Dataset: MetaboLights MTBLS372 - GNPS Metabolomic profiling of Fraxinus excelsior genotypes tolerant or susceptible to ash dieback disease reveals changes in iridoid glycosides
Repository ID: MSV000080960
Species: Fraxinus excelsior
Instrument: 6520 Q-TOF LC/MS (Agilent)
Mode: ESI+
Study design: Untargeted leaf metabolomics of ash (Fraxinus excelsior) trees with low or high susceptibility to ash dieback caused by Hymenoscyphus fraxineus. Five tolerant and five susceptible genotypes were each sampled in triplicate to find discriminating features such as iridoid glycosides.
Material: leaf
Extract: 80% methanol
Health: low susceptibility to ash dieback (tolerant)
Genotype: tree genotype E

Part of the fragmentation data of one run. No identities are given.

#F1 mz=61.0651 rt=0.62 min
mz,intensity
43.0544,100
40.4950,85
48.9732,41
47.0129,33
61.0620,22
41.0344,17
44.0139,15
56.9635,15
42.1189,11
40.5541,7
52.3757,7
49.0374,6
40.9209,5
55.8192,5
59.4453,5

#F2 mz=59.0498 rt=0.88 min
mz,intensity
59.0501,100
40.4945,14
41.0421,10
43.0555,6
43.0207,3
41.3889,1
42.7900,1

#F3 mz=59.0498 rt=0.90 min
mz,intensity
59.0493,100
41.0383,10
40.4930,8
42.0446,4
43.0173,4
40.9530,2
43.0543,1
41.0722,1

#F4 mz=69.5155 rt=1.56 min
mz,intensity
55.0542,100
49.0025,60
54.9864,22
42.0328,21
48.9789,16
51.0016,13
41.0384,12
58.0373,7
43.0154,6
58.0549,6
53.0151,5
55.1058,4
55.2082,4
49.0656,4
55.1223,4
41.0663,3
58.0000,3
43.0484,3
55.1397,3
48.0240,3
56.0833,2
49.7509,2
40.5584,2
41.0957,2

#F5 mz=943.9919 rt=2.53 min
mz,intensity
943.9778,100
136.0683,27
137.0599,18
463.5422,11
472.1778,11
141.1092,11
137.1130,11
586.8132,11
832.1729,10
880.0120,10
444.1496,10
698.0804,9
865.0263,9
237.2426,9
45.0348,8
593.8526,8
608.9624,8
748.3019,7
141.1496,6
626.1815,6
446.3330,6
502.4367,6
919.0649,6
444.9848,6
253.0668,5
152.1301,5
581.4898,5
226.9386,5

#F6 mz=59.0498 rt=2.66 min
mz,intensity
59.0493,100
41.0403,15
40.4941,10
42.0316,6
43.0524,2
41.0858,2
41.5031,1
43.0191,1

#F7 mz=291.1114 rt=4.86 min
mz,intensity
291.1076,100
175.1192,12
131.0305,7
157.0069,7
176.1214,5
229.0743,4
238.0875,4
60.0542,4
71.0453,3
169.0192,3
232.0822,3
210.0841,3
185.0399,3
113.0695,3
203.0087,3
214.0627,2
184.0139,2
142.0209,2
162.0191,2
173.0018,2
274.1060,2
279.0351,2
194.0385,2
78.0417,2
130.9881,2
158.0858,2
168.0514,2
142.9625,1
199.0563,1
239.0903,1
175.0154,1
231.0146,1
113.1046,1
221.7785,1
71.0694,1
121.0515,1

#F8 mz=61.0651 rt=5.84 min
mz,intensity
43.0562,100
40.4947,50
50.9969,16
41.0369,14
40.5200,9
43.1972,5
51.0363,5

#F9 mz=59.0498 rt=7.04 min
mz,intensity
59.0492,100
41.0384,20
42.0322,4
40.4927,3
43.0177,3
43.0608,2
42.0623,1

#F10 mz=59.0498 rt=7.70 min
mz,intensity
59.0499,100
41.0399,11
40.4936,10
42.0353,10
43.0166,5
51.9851,4
44.0227,2
42.1303,1
40.5319,1
42.0708,1

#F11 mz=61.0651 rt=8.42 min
mz,intensity
43.0517,100
40.9860,34
40.4915,22
46.9953,20
40.8890,10
43.4178,10
56.9664,8
52.8351,7
55.3193,7
54.1643,6

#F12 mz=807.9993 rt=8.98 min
mz,intensity
807.9944,100
317.9240,10
680.8552,8
676.0109,8
521.9335,7
750.9529,5
783.9747,5
201.1448,5
131.1687,4
695.9996,4
271.8946,4
683.4182,3
450.1488,3
109.0321,3
600.6732,3
458.5302,3
660.9355,3
613.9104,3
237.9909,2
389.2197,2
440.1040,2
268.0261,2
696.1202,2
733.6718,2

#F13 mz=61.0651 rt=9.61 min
mz,intensity
43.0544,100
44.0125,50
40.9853,24
40.4962,17
41.0392,11
41.3509,7
41.0588,7
46.0949,6
42.0322,5
48.9973,4
43.1154,4
41.3636,4

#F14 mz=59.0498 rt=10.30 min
mz,intensity
59.0501,100
41.0392,22
40.4939,13
57.0316,2
57.0481,1
41.7600,1

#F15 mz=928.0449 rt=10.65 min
mz,intensity
807.9988,100
121.0505,44
808.9963,19
809.9974,8
121.0999,6
808.1741,5
925.8724,5
122.0535,5
848.7010,5
809.2867,4
809.6127,4
677.9451,4
414.2654,3
198.0910,3
471.6500,3
351.1478,3
811.0666,3
808.4011,3
351.1795,3
658.6108,2
153.0150,2
825.0856,2
808.5909,2
542.2628,2

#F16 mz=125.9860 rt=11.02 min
mz,intensity
84.9604,100
108.0429,16
41.9937,14
86.9587,9
40.9683,9
47.0471,9
59.0528,8
43.0533,8
42.0303,8
85.9576,5
70.0635,5
80.0448,5
98.0611,4
83.0296,4
100.9619,4
81.0375,4
42.9826,4
86.9878,3
116.9280,3
110.0402,2
71.9087,2

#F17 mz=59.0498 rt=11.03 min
mz,intensity
59.0498,100
41.0408,12
49.0001,9
43.0385,5
42.0375,5
49.0284,2
44.0115,2
40.4921,2
42.1904,1

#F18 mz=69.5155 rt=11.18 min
mz,intensity
55.0547,100
53.0407,35
40.4976,34
42.0368,32
43.0203,28
69.5145,28
49.0019,25
53.0182,22
49.9938,19
48.4804,17
60.9840,17
41.0438,16
43.0531,12
48.9781,10
55.0886,10
49.7758,7
55.1103,4
49.0695,3
42.9828,3
52.9564,3
55.2082,3
48.1931,3

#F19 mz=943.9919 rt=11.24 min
mz,intensity
137.0627,100
136.0600,23
137.1090,20
345.0123,19
295.9351,14
923.7226,14
411.9863,12
172.1036,12
236.1042,10
809.0109,8
294.8997,8
247.2362,8
893.3528,8
636.6028,8
137.1651,7
832.9659,6
161.1763,6
417.2033,6
725.2573,6
826.0121,6
316.6907,6
722.2124,6
274.2066,5
479.4058,5
776.5064,5
280.0638,5
582.8340,5
510.3780,5
286.1331,5
780.8259,5
657.3201,5
612.7302,5
740.8768,5
281.1364,5
534.1679,5
477.4620,5

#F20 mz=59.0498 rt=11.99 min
mz,intensity
59.0492,100
41.0379,24
42.0359,11
40.4927,7
43.0546,3
40.5180,2
41.2864,1
41.2686,1
40.9234,1
42.0682,1

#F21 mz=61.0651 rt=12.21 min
mz,intensity
40.4938,100
43.0556,56
54.9817,19
49.0008,14
41.0417,12
44.0092,10
53.5190,9
55.0060,9
40.5307,8
43.3447,5
41.0631,5
41.0993,5
55.9759,4
43.1001,4
50.0919,4
44.0742,4
49.4846,4
55.3704,4

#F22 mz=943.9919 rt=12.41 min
mz,intensity
943.9887,100
136.0618,47
627.0886,25
391.6934,19
137.0684,18
162.8384,14
748.4072,14
714.8099,12
140.9840,11
682.6682,10
804.1834,9
183.0423,8
598.8538,8
880.2128,7
491.7292,7
585.4398,7
224.8074,7
512.8889,6
236.1554,6
778.5369,6
467.8125,6
591.7138,6
289.1398,6
818.5241,6
785.8220,6
601.7307,6
482.4334,5
692.1467,5
795.9736,5
243.1362,5
526.9560,5
527.5338,5

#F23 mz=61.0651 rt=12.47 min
mz,intensity
43.0559,100
42.0346,42
41.0372,25
44.0139,25
54.9833,12
45.9345,8
43.1350,7
43.1921,7
42.0689,5
40.7868,5
56.2716,5
41.1580,4

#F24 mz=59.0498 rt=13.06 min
mz,intensity
59.0495,100
40.4948,21
42.0441,8
48.9982,4
43.0154,3
41.0387,2
43.2695,1
44.0298,1

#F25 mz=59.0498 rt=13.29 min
mz,intensity
59.0490,100
40.4945,11
42.0346,9
43.0542,6
41.0404,4
40.5426,1

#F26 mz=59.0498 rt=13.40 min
mz,intensity
59.0505,100
41.0411,10
44.0219,4
42.0329,4
41.0750,3
40.7143,1
43.0190,1

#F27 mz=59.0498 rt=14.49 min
mz,intensity
59.0494,100
40.4943,12
41.0393,12
42.0315,3
43.0552,2
41.0824,1

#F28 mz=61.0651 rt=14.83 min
mz,intensity
40.4949,100
43.0532,34
43.0271,8
47.5829,6
41.0412,5
43.5814,4
43.6783,3
40.5530,2

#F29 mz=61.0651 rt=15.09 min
mz,intensity
43.0548,100
41.0397,63
40.4932,31
44.0148,27
43.0138,24
41.0957,7
41.2357,7
40.5357,6

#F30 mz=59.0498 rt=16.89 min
mz,intensity
59.0495,100
41.0390,11
43.0184,5
45.0203,5
43.0547,3
40.4937,2
56.8006,2
41.1073,1
41.0772,1
45.0654,1
45.0473,1
44.0329,1

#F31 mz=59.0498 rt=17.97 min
mz,intensity
59.0495,100
41.0367,21
40.4941,10
42.0344,6
43.0153,2
43.0469,2
41.0784,1
40.4430,1

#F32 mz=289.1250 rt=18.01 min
mz,intensity
289.1272,100
59.0158,11
70.0640,10
188.1436,8
69.0349,7
113.0522,7
222.1523,6
206.9896,6
211.9280,4
191.0261,4
172.9466,3
101.9886,3
171.0534,3
254.0371,3
184.1962,3
67.0502,2
91.0349,2
82.9757,2
230.8910,2
230.9949,2
233.0067,2
82.9962,2
84.9645,2
183.0643,2
188.7918,2
86.9604,2
188.9378,1
133.1381,1

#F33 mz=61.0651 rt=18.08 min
mz,intensity
40.4962,100
43.0536,49
46.0175,30
44.0115,14
52.6515,9
45.0200,8
44.0241,6
40.5502,6
43.0969,4
46.0782,4

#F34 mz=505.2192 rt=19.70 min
mz,intensity
188.0673,100
205.0934,26
189.0703,15
146.0558,7
206.0966,5
188.1868,3
159.0890,2

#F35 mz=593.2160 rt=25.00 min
mz,intensity
593.2145,100
121.0597,30
351.1313,14
265.0619,12
353.1516,11
354.1462,7
352.1401,5
195.0265,5
369.1372,4
123.1081,3
71.0457,3
371.1929,3
233.0386,3
165.0487,3
384.1740,3
285.0656,2
481.1981,2
201.0852,2
120.9734,2
163.0652,2
266.0638,2
423.1893,2
227.8444,2
189.0944,2
211.0782,2
265.1490,2

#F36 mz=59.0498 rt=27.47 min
mz,intensity
59.0497,100
41.0392,25
43.0177,7
43.0581,4
53.0163,3
41.3067,2
41.0917,2
52.3731,1

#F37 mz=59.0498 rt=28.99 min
mz,intensity
59.0499,100
40.4953,25
41.0369,11
42.0349,4
43.0171,4
43.0584,1

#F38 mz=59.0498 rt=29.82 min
mz,intensity
59.0491,100
41.0389,10
43.0209,8
43.0544,7
45.0279,2
41.7554,1
41.0691,1

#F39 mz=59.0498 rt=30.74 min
mz,intensity
59.0495,100
41.0387,11
43.0527,4
42.0345,2
43.0139,2
42.0631,1

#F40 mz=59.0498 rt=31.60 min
mz,intensity
59.0504,100
41.0406,16
43.0175,16
42.0384,5
44.0462,3
42.9374,2
